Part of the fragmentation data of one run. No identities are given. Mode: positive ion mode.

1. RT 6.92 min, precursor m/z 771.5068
strong (>40%): m/z 771.495
medium (10-40%): m/z 133.091
weak (<10%): m/z 89.064 121.070 124.086 144.082 166.097 177.120 188.111 221.146 247.215 291.244 407.221 451.250 768.487 768.992 769.504 770.003

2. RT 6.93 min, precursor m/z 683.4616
strong (>40%): m/z 89.064 133.091 177.120 247.216 291.244 680.430 680.931
medium (10-40%): m/z 102.072 121.069 124.086 144.083 165.097 166.098 341.281 365.152 366.157 451.251 681.436

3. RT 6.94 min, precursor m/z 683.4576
strong (>40%): m/z 89.065 133.092 177.121 247.218 291.246 680.435 680.937
medium (10-40%): m/z 121.070 124.087 144.083 147.087 165.099 166.099 365.154 366.158 407.225 451.254 681.438

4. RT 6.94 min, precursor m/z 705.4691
strong (>40%): m/z 365.154
medium (10-40%): m/z 89.064 133.092 177.121 247.217 291.246 366.158 702.448 702.951 703.457
weak (<10%): m/z 102.073 121.070 144.083 165.099 166.098 407.224 451.252 495.280

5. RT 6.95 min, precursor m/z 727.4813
strong (>40%): m/z 727.472
medium (10-40%): m/z 133.092
weak (<10%): m/z 89.064 121.071 124.088 144.084 165.100 166.099 177.121 188.112 221.149 247.218 291.247 407.225 451.252 724.462 724.967 725.475

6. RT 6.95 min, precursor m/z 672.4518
strong (>40%): m/z 89.064 133.092 144.083 177.120 247.219 291.246 407.223 451.253 495.282
medium (10-40%): m/z 121.070 147.086 165.099 166.098 221.148 292.250 363.195 539.310 669.419

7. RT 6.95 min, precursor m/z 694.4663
strong (>40%): m/z 89.064 133.092 144.084 177.120 247.218 291.247 451.255
medium (10-40%): m/z 147.086 165.100 166.100 188.113 221.149 248.223 363.197 407.224 495.283 691.434 691.932

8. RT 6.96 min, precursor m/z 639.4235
strong (>40%): m/z 639.415
medium (10-40%): m/z 636.405
weak (<10%): m/z 89.065 102.073 121.070 124.086 133.092 144.084 147.088 165.099 166.098 177.121 247.217 291.246 407.224 451.253 636.908 637.410

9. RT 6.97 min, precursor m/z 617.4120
strong (>40%): m/z 133.092 247.218 614.391 614.893
medium (10-40%): m/z 89.064 102.073 121.070 124.087 144.084 147.088 155.106 165.099 177.120 291.247 407.225 451.252 540.035 615.397

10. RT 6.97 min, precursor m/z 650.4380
strong (>40%): m/z 89.064 133.092 177.120 247.218 291.246 337.121 407.225 451.255
medium (10-40%): m/z 121.071 144.084 147.087 166.097 188.113 338.126 363.198 452.257 495.283 647.409

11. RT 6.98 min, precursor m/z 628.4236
strong (>40%): m/z 89.065 133.092 177.120 247.217 291.247 407.225 451.254
medium (10-40%): m/z 121.071 144.085 147.087 166.098 188.113 241.228 292.250 363.194 495.281 625.066 625.395

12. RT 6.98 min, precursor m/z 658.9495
strong (>40%): m/z 89.064 121.070 133.092 177.121 247.218 291.247
medium (10-40%): m/z 102.073 124.087 144.084 147.088 165.099 166.098 188.112 221.147 365.155 407.224 451.250 495.281

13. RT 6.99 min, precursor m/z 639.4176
strong (>40%): m/z 639.412
weak (<10%): m/z 89.064 121.070 124.086 133.092 144.083 147.086 165.098 166.098 177.120 247.217 291.245 407.224 451.251 495.280 636.404 636.905 637.406

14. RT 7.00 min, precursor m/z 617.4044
strong (>40%): m/z 617.398
medium (10-40%): m/z 319.238 614.391
weak (<10%): m/z 89.064 102.073 121.070 133.092 144.084 147.087 177.121 247.216 291.244 320.244 407.224 451.250 540.032 614.892 615.393

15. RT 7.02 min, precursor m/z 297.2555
strong (>40%): m/z 169.130
medium (10-40%): m/z 81.074 95.091 109.106 121.105 135.123 155.149 170.134 183.148
weak (<10%): m/z 79.058 93.074 107.090 127.117 139.117 149.140 173.139 251.247 279.243

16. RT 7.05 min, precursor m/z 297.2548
strong (>40%): m/z 183.145
medium (10-40%): m/z 81.074 95.090 109.106 169.130 169.166 184.148 251.248
weak (<10%): m/z 79.059 93.074 97.105 107.090 113.064 121.105 135.122 151.154 153.134 170.169

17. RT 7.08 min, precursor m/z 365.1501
strong (>40%): m/z 365.151
medium (10-40%): m/z 89.064
weak (<10%): m/z 243.109

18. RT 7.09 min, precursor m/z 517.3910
strong (>40%): m/z 517.392
weak (<10%): m/z 89.063 121.070 133.091 177.115 227.137 407.221 451.244 495.275 515.338

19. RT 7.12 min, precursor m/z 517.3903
strong (>40%): m/z 517.392
weak (<10%): m/z 89.063 121.070 133.090 144.081 166.103 177.118 227.137 247.214 275.126 333.197 407.215 451.249 495.276 514.819 515.341 515.376

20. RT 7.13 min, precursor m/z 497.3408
strong (>40%): m/z 497.341
medium (10-40%): m/z 494.331 494.833
weak (<10%): m/z 89.063 121.067 133.092 177.120 207.060 221.148 241.225 242.230 251.096 261.119 371.229 419.243 451.248 494.585 495.319

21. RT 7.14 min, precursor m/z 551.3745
strong (>40%): m/z 551.378
weak (<10%): m/z 89.063 121.070 124.087 133.091 144.077 166.097 177.120 221.146 289.172 331.183 407.220 419.250 527.337 548.349 548.400 548.848 549.363

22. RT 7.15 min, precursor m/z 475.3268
strong (>40%): m/z 473.365 475.326
medium (10-40%): m/z 472.316
weak (<10%): m/z 472.819

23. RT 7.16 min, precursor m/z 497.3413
strong (>40%): m/z 497.340
medium (10-40%): m/z 494.332 494.833
weak (<10%): m/z 89.064 102.071 124.083 133.091 177.118 207.060 233.080 241.226 251.092 277.105 319.145 333.204 375.212 494.587 495.336

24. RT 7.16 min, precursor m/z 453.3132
strong (>40%): m/z 450.304 453.312
medium (10-40%): m/z 450.804 451.307
weak (<10%): m/z 89.063 109.106 133.091 151.085 161.064 177.117 205.055 207.064 241.224 251.088 277.104 278.107 306.187 428.290

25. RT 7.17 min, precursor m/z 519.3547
strong (>40%): m/z 517.393 519.355
medium (10-40%): m/z 516.344
weak (<10%): m/z 89.063 133.091 177.120 516.847

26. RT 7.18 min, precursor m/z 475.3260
strong (>40%): m/z 473.364 475.325
medium (10-40%): m/z 472.317 472.817
weak (<10%): m/z 89.063 133.090

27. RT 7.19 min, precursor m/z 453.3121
strong (>40%): m/z 450.303 453.312
medium (10-40%): m/z 133.090 450.803 451.303
weak (<10%): m/z 85.105 89.064 124.086 177.119 207.064 227.112 241.227 251.091 277.108 428.290 428.792 450.755 451.798

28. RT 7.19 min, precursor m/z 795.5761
strong (>40%): m/z 795.576
weak (<10%): m/z 133.090 793.557

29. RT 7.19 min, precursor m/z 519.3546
strong (>40%): m/z 517.392 519.353
medium (10-40%): m/z 516.345
weak (<10%): m/z 89.063 133.090 516.846

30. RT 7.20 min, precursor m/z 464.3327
strong (>40%): m/z 89.063 133.090 177.118 461.307
medium (10-40%): m/z 85.105 97.108 111.120 221.142 283.184 289.174 318.218 333.200 337.177 371.239 375.211 377.227 433.210 452.229

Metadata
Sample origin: Homo sapiens
MS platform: maXis
Preparation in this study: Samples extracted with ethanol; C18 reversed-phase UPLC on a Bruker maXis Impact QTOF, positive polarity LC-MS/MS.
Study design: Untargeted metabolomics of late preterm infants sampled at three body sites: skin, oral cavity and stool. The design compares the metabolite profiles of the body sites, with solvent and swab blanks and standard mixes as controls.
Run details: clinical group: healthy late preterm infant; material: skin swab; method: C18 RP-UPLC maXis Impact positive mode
